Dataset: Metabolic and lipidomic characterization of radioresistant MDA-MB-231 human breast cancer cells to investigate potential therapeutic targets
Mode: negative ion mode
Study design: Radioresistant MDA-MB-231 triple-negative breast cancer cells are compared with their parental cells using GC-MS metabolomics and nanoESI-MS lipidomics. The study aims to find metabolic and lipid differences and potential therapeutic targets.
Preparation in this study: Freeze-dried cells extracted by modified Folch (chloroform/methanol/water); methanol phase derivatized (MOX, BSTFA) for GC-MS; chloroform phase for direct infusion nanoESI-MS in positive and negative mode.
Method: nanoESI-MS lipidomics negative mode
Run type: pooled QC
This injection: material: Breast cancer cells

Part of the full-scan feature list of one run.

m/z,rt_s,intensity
650.6,104,9.7e2
804.6,104,9.7e2
636.0,104,9.3e2
1084.8,104,9.3e2
783.4,104,9.2e2
604.8,104,9.1e2
658.8,104,9.1e2
782.7,104,9.1e2
830.8,104,9.0e2
814.3,104,9.0e2
648.3,104,8.7e2
1012.4,104,8.7e2
830.4,104,8.7e2
847.3,104,8.7e2
773.9,104,8.4e2
531.8,104,8.3e2
1037.1,104,8.3e2
667.4,104,8.3e2
629.0,104,8.3e2
1055.7,104,8.3e2
1091.8,104,7.9e2
865.5,104,7.9e2
627.1,104,7.9e2
1072.2,104,7.9e2
1082.6,104,7.9e2
804.3,104,7.7e2
574.8,104,7.7e2
655.6,104,7.7e2
649.1,104,7.6e2
772.0,104,7.6e2
646.4,104,7.5e2
623.0,104,7.5e2
775.5,104,7.4e2
619.1,104,7.4e2
1036.2,104,7.4e2
757.0,104,7.4e2
506.9,104,7.0e2
732.2,104,6.9e2
722.4,104,6.8e2
864.4,104,6.8e2
818.1,104,6.8e2
622.2,104,6.8e2
1057.7,104,6.7e2
523.0,104,6.7e2
508.4,104,7.9e2
583.4,108,9.1e2
861.5,108,3.0e2
566.1,108,2.7e3
535.0,108,2.5e3
561.3,108,2.4e3
584.1,108,2.1e3
786.9,108,1.9e3
538.1,108,1.6e3
807.5,108,1.6e3
589.0,108,1.5e3
578.3,108,1.3e3
511.3,108,1.3e3
747.6,108,9.8e2
641.8,108,7.5e2
887.9,108,5.9e2
651.7,108,3.2e2
609.7,110,1.3e3
600.0,110,1.1e3
775.7,114,1.2e3
1092.2,114,6.7e2
1059.0,114,5.6e2
1057.2,114,3.6e2
560.3,114,2.5e3
591.2,114,1.9e3
592.3,114,1.9e3
581.2,114,1.8e3
1065.1,114,1.8e3
580.8,114,1.7e3
1067.5,114,1.5e3
1039.5,114,1.4e3
831.2,114,1.2e3
621.1,114,1.1e3
580.1,114,1.1e3
1088.7,114,1.1e3
605.1,114,1.1e3
1061.5,114,9.9e2
762.1,114,9.5e2
1087.8,114,9.3e2
830.9,114,9.2e2
1088.3,114,8.5e2
1097.4,114,7.5e2
773.8,114,6.7e2
1090.1,114,6.7e2
643.0,114,6.3e2
773.4,114,6.1e2
578.2,116,2.8e3
595.3,116,2.4e3
580.4,116,2.3e3
612.9,116,2.1e3
592.4,116,2.1e3
538.3,116,2.1e3
589.0,116,1.8e3
601.1,116,1.2e3
637.9,116,8.7e2
644.1,116,8.3e2
575.2,116,7.5e2
750.3,116,6.3e2
668.5,116,5.1e2
1055.1,116,3.9e2
1053.5,116,3.6e2
662.9,116,3.6e2
750.6,116,3.5e2
779.7,116,3.5e2
579.6,116,2.7e3
606.6,116,2.7e3
630.7,116,2.7e3
787.7,116,2.7e3
598.7,116,2.7e3
634.5,116,2.7e3
632.8,116,2.7e3
626.3,116,2.6e3
598.2,116,2.6e3
569.8,116,2.6e3
642.2,116,2.4e3
556.9,116,2.3e3
552.1,116,2.3e3
511.3,116,2.2e3
635.6,116,2.2e3
635.0,116,2.2e3
761.4,116,2.2e3
550.0,116,2.2e3
808.9,116,2.2e3
638.5,116,2.1e3
551.7,116,2.1e3
606.2,116,2.1e3
599.7,116,2.1e3
784.2,116,2.0e3
644.4,116,2.0e3
785.3,116,2.0e3
639.4,116,2.0e3
576.2,116,1.9e3
656.3,116,1.9e3
534.0,116,1.9e3
507.9,116,1.9e3
633.9,116,1.8e3
597.3,116,1.8e3
620.7,116,1.8e3
759.6,116,1.8e3
639.8,116,1.7e3
593.2,116,1.6e3
622.2,116,1.6e3
619.8,116,1.6e3
548.8,116,1.6e3
549.6,116,1.5e3
625.6,116,1.5e3
622.6,116,1.5e3
628.6,116,1.5e3
658.4,116,1.5e3
628.2,116,1.5e3
623.9,116,1.5e3
789.1,116,1.5e3
625.4,116,1.5e3
654.3,116,1.4e3
508.6,116,1.4e3
660.4,116,1.4e3
1066.4,116,1.4e3
747.5,116,1.4e3
630.1,116,1.4e3
604.8,116,1.3e3
627.3,116,1.3e3
1038.1,116,1.3e3
555.1,116,1.3e3
1040.2,116,1.3e3
832.5,116,1.3e3
574.8,116,1.3e3
524.9,116,1.3e3
1065.5,116,1.3e3
621.4,116,1.3e3
621.8,116,1.2e3
834.7,116,1.2e3
655.7,116,1.2e3
523.7,116,1.2e3
572.8,116,1.2e3
554.8,116,1.2e3
655.3,116,1.2e3
666.3,116,1.2e3
629.1,116,1.2e3
533.4,116,1.1e3
571.9,116,1.1e3
647.2,116,1.1e3
573.6,116,1.1e3
835.3,116,1.1e3
1061.2,116,1.1e3
603.4,116,1.1e3
534.5,116,1.1e3
655.0,116,1.1e3
506.7,116,1.0e3
659.0,116,1.0e3
625.1,116,1.0e3
647.6,116,1.0e3
572.4,116,1.0e3
761.9,116,1.0e3
602.0,116,9.8e2
622.9,116,9.7e2
667.1,116,9.7e2
556.3,116,9.6e2
533.0,116,9.6e2
1086.9,116,9.5e2
1064.5,116,9.5e2
604.3,116,9.4e2
805.1,116,9.4e2
732.3,116,9.4e2
554.4,116,9.2e2
523.3,116,9.2e2
885.5,116,9.1e2
648.0,116,9.0e2
1062.5,116,8.8e2
668.3,116,8.8e2
571.4,116,8.8e2
782.2,116,8.6e2
658.0,116,8.6e2
1087.7,116,8.5e2
501.9,116,8.5e2
646.9,116,8.4e2
532.2,116,8.4e2
621.1,116,8.3e2
660.1,116,8.2e2
1042.9,116,7.9e2
819.5,116,7.8e2
669.5,116,7.6e2
1036.5,116,7.6e2
1091.0,116,7.6e2
1012.6,116,7.5e2
653.8,116,7.4e2
804.8,116,7.3e2
1036.9,116,7.2e2
1086.4,116,7.2e2
1034.5,116,7.2e2
774.6,116,7.2e2
675.5,116,7.1e2
1060.2,116,7.1e2
1041.8,116,7.0e2
722.7,116,7.0e2
1057.6,116,6.9e2
1094.2,116,6.9e2
498.5,116,6.9e2
1055.6,116,6.8e2
1060.6,116,6.8e2
547.9,116,6.6e2
672.1,116,6.6e2
683.0,116,6.6e2
669.0,116,6.5e2
653.2,116,6.5e2
721.6,116,6.3e2
1036.1,116,6.2e2
1034.1,116,6.2e2
909.5,116,6.1e2
830.5,116,6.0e2
693.6,116,6.0e2
1051.9,116,6.0e2
1083.1,116,5.9e2
777.6,116,5.9e2
663.8,116,5.8e2
581.9,116,1.5e3
605.9,116,1.1e3
775.7,116,6.7e2
887.3,116,4.6e2
1033.2,116,3.5e2
1033.6,116,3.5e2
845.2,116,3.4e2
751.6,116,3.3e2
821.1,116,3.0e2
1118.5,116,3.0e2
913.2,116,2.9e2
757.9,117,2.5e3
584.1,117,2.4e3
784.2,117,2.3e3
831.7,117,2.3e3
535.4,117,2.2e3
832.1,117,2.2e3
836.2,117,1.5e3
831.4,117,1.3e3
578.4,117,1.3e3
552.5,117,1.2e3
783.5,117,1.2e3
888.5,117,1.0e3
718.6,117,9.6e2
820.5,117,8.0e2
748.5,117,8.0e2
781.7,117,7.8e2
773.5,117,7.4e2
819.3,117,5.3e2
871.5,117,5.2e2
1034.5,117,5.1e2
821.9,117,5.0e2
1052.7,117,4.4e2
829.2,117,4.3e2
1079.0,117,4.3e2
899.9,117,4.3e2
1074.3,117,3.8e1
588.3,117,2.8e3
536.6,117,2.8e3
583.0,117,2.7e3
539.6,117,2.7e3
613.5,117,2.7e3
568.7,117,2.7e3
810.8,117,2.7e3
832.6,117,2.6e3
540.0,117,2.5e3
806.7,117,2.5e3
807.2,117,2.5e3
762.6,117,2.5e3
614.5,117,2.4e3
596.4,117,2.4e3
1065.7,117,2.3e3
834.3,117,2.3e3
806.4,117,2.3e3
633.6,117,2.2e3
718.8,117,2.2e3
833.1,117,2.2e3
1065.3,117,2.1e3
511.7,117,2.1e3
590.8,117,2.1e3
592.4,117,2.1e3
558.8,117,2.1e3
550.9,117,2.0e3
592.7,117,2.0e3
1040.5,117,1.9e3
783.8,117,1.9e3
576.5,117,1.9e3
591.7,117,1.8e3
512.0,117,1.8e3
593.8,117,1.8e3
600.8,117,1.8e3
1069.2,117,1.8e3
597.2,117,1.7e3
582.0,117,1.7e3
1038.5,117,1.7e3
535.1,117,1.7e3
1064.5,117,1.7e3
775.8,117,1.7e3
816.7,117,1.7e3
1040.0,117,1.6e3
811.5,117,1.6e3
581.2,117,1.6e3
1043.9,117,1.6e3
598.7,117,1.6e3
551.3,117,1.5e3
819.9,117,1.5e3
861.6,117,1.5e3
816.5,117,1.5e3
597.7,117,1.5e3
606.6,117,1.5e3
631.0,117,1.5e3
1089.4,117,1.5e3
1039.0,117,1.5e3
1063.9,117,1.5e3
578.2,117,1.4e3
883.6,117,1.4e3
605.5,117,1.4e3
593.3,117,1.4e3
775.0,117,1.4e3
774.6,117,1.3e3
1062.8,117,1.3e3
1062.2,117,1.3e3
773.9,117,1.3e3
1069.6,117,1.2e3
577.7,117,1.2e3
814.5,117,1.2e3
534.1,117,1.2e3
654.8,117,1.2e3
655.7,117,1.1e3
1089.8,117,1.1e3
804.5,117,1.1e3
1037.8,117,1.1e3
782.1,117,1.1e3
838.5,117,1.1e3
849.5,117,1.1e3
1037.4,117,1.0e3
814.0,117,1.0e3
666.4,117,1.0e3
1058.2,117,1.0e3
623.7,117,9.9e2
1059.6,117,9.8e2
721.8,117,9.7e2
644.5,117,9.4e2
844.5,117,9.4e2
649.1,117,9.3e2
756.4,117,9.3e2
744.7,117,9.2e2
1114.3,117,9.2e2
625.9,117,9.1e2
627.9,117,9.1e2
720.4,117,9.0e2
625.3,117,9.0e2
507.5,117,8.7e2
764.5,117,8.7e2
866.7,117,8.7e2
1054.0,117,8.7e2
1083.4,117,8.6e2
599.2,117,8.6e2
871.8,117,8.6e2
745.7,117,8.5e2
813.6,117,8.4e2
845.5,117,8.4e2
